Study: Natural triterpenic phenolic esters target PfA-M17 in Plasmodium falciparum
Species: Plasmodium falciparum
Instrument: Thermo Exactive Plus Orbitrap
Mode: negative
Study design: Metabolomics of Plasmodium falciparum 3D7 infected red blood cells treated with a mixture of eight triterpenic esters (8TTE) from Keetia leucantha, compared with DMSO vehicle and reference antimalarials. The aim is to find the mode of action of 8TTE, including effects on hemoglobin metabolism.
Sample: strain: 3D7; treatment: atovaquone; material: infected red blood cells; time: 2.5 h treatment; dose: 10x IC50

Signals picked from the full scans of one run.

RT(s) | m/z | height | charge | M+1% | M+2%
3 | 141.016 | 4.2e6 | - | - | -
17 | 116.928 | 9.7e5 | - | - | -
34 | 116.928 | 1.1e6 | - | - | -
38 | 174.956 | 5.4e5 | - | - | -
48 | 217.002 | 3.3e6 | - | - | -
49 | 116.928 | 1.3e6 | - | - | -
49 | 202.025 | 5.0e5 | 1 | 19 | 7
50 | 283.027 | 1.1e6 | 1 | 5 | 13
50 | 169.047 | 6.9e5 | - | - | -
51 | 365.030 | 5.9e5 | 1 | 11 | 15
51 | 447.033 | 5.4e5 | 1 | 16 | 11
53 | 223.013 | 5.8e5 | - | - | -
54 | 143.020 | 1.1e6 | - | - | -
54 | 305.013 | 4.9e5 | 1 | 8 | -
55 | 223.014 | 6.2e5 | - | - | -
56 | 141.062 | 3.7e5 | 1 | 7 | -
57 | 305.013 | 4.6e5 | - | - | -
60 | 156.990 | 4.2e6 | - | - | -
60 | 169.047 | 8.5e5 | - | - | -
60 | 141.028 | 6.8e5 | - | - | -
61 | 141.004 | 7.2e5 | - | - | -
61 | 223.014 | 5.9e5 | - | - | -
62 | 143.020 | 2.0e6 | - | - | -
62 | 141.029 | 7.4e5 | - | - | -
64 | 141.062 | 5.2e5 | - | - | -
65 | 141.011 | 4.3e5 | - | - | -
67 | 119.034 | 4.3e5 | - | - | -
67 | 682.020 | 5.4e5 | - | - | -
67 | 469.041 | 3.8e5 | - | - | -
68 | 145.097 | 5.2e5 | - | - | -
68 | 141.062 | 1.1e6 | - | - | -
68 | 756.036 | 9.5e5 | 1 | 20 | -
68 | 797.539 | 5.1e5 | - | - | -
68 | 140.992 | 4.7e5 | - | - | -
68 | 141.040 | 4.1e5 | - | - | -
69 | 716.038 | 1.8e6 | - | - | -
69 | 141.028 | 1.6e6 | - | - | -
69 | 305.031 | 1.2e6 | - | - | -
69 | 305.013 | 1.1e6 | - | - | -
69 | 141.005 | 8.5e5 | - | - | -
